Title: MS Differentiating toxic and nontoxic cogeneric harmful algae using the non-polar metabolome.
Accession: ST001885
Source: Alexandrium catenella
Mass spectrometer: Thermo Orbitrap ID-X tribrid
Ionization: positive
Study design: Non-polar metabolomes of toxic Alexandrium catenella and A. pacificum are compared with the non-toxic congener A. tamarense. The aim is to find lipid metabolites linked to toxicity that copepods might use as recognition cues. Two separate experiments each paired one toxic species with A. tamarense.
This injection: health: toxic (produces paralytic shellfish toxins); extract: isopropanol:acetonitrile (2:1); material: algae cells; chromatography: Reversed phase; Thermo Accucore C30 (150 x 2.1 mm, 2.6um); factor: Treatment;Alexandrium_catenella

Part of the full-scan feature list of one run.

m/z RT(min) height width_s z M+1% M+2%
1589.480 8.05 6.6e5 3 1 116 -
908.770 8.06 4.5e6 6 1 81 21
1150.880 8.06 4.4e6 4 1 89 45
852.765 8.06 1.9e6 4 1 37 -
1652.399 8.06 1.5e6 2 1 64 39
1270.974 8.06 9.0e5 3 1 87 60
1586.481 8.06 6.7e5 3 1 139 -
1051.843 8.06 4.6e5 3 - - -
1621.429 8.07 4.2e6 3 1 118 -
956.807 8.07 2.1e6 5 1 61 -
1978.588 8.07 1.1e6 3 1 36 -
1596.417 8.07 1.0e6 2 - - -
1720.467 8.08 4.2e6 4 1 156 -
1697.460 8.08 3.0e6 5 1 131 -
1672.447 8.08 2.2e6 4 - - -
1189.920 8.08 1.2e6 7 - - -
788.391 8.08 5.7e5 4 - - -
1087.873 8.08 5.6e5 6 - - -
948.823 8.08 4.8e5 4 - - -
1671.444 8.09 1.3e6 6 - - -
1185.000 8.09 1.0e6 6 1 82 -
1066.880 8.09 9.1e5 3 1 61 -
815.653 8.09 7.6e5 5 - - -
495.441 8.10 3.9e6 4 1 44 -
523.472 8.10 9.5e5 6 1 55 -
1188.917 8.10 9.2e5 8 - - -
779.699 8.10 5.1e5 3 - - -
1081.898 8.10 4.7e5 4 - - -
1550.353 8.11 2.4e6 4 1 120 67
1519.382 8.11 1.9e6 3 1 82 38
836.770 8.11 1.8e6 4 1 42 -
835.750 8.11 1.7e6 5 1 71 -
867.666 8.11 6.2e5 4 1 66 -
869.742 8.12 3.0e6 2 - - -
773.663 8.12 2.0e6 5 1 52 -
1602.384 8.12 1.3e6 4 1 65 62
1086.869 8.12 7.8e5 12 - - -
801.132 8.12 4.8e5 3 - - -
971.789 8.13 4.7e6 4 1 44 -
521.457 8.13 4.7e5 6 - - -
1482.272 8.13 2.2e6 3 1 104 56
1678.415 8.13 1.1e6 8 1 111 -
1628.398 8.13 9.3e5 7 1 148 -
854.760 8.13 7.3e5 2 - - -
1451.302 8.14 3.1e6 3 1 105 55
757.694 8.14 1.7e6 5 - - -
786.717 8.14 1.1e6 6 1 49 -
1475.069 8.14 9.8e5 5 1 79 -
1725.491 8.15 3.7e6 4 - - -
851.710 8.15 3.7e6 7 - - -
727.638 8.15 3.5e6 4 1 52 -
875.789 8.15 2.5e6 3 1 31 -
1728.501 8.15 1.9e6 3 - - -
742.674 8.15 1.1e6 4 1 60 -
953.836 8.15 8.0e5 4 - - -
1730.446 8.15 5.0e5 6 1 145 -
1112.885 8.15 4.5e5 8 - - -
1699.475 8.16 4.5e6 4 1 107 52
1650.462 8.16 4.3e6 4 1 46 28
940.833 8.16 3.9e6 6 - - -
901.726 8.16 3.4e6 6 1 70 23
1388.176 8.16 3.3e6 4 1 94 48
1024.833 8.16 3.3e6 4 1 72 32
1553.348 8.16 2.7e6 3 1 107 72
1534.304 8.16 2.2e6 4 1 111 53
869.742 8.16 1.8e6 3 - - -
944.770 8.16 1.8e6 4 1 73 -
1775.506 8.16 1.6e6 4 1 137 96
858.755 8.16 1.6e6 5 1 40 -
726.643 8.16 1.5e6 3 1 19 -
925.805 8.16 1.4e6 4 - - -
1584.319 8.16 1.1e6 4 1 83 78
1091.907 8.16 7.2e5 6 - - -
1215.935 8.16 6.6e5 6 - - -
1851.538 8.16 6.1e5 4 1 147 -
601.519 8.16 6.1e5 5 - - -
1927.568 8.16 6.0e5 3 1 155 -
686.600 8.16 5.7e5 3 - - -
547.472 8.16 5.3e5 5 - - -
1558.303 8.16 5.2e5 3 - - -
1069.898 8.16 4.9e5 4 - - -
338.342 8.16 4.9e5 10 - - -
932.855 8.17 2.0e6 7 - - -
741.654 8.17 1.7e6 4 1 42 -
1132.927 8.17 1.7e6 5 1 103 70
900.784 8.17 1.6e6 4 - - -
1877.553 8.17 9.2e5 4 1 146 105
758.697 8.17 7.7e5 3 - - -
1158.942 8.17 4.8e5 5 - - -
548.475 8.17 4.7e5 4 - - -
756.690 8.18 4.4e6 4 - - -
852.713 8.18 2.6e6 7 1 25 -
954.848 8.18 2.4e6 5 1 73 24
1508.288 8.18 1.9e6 4 1 88 63
875.710 8.18 1.7e6 6 1 50 -
1145.930 8.18 9.1e5 4 - - -
1704.427 8.18 6.5e5 12 1 125 84
1087.874 8.18 6.2e5 4 - - -
832.739 8.19 2.2e6 5 - - -
1118.911 8.19 2.2e6 5 1 92 34
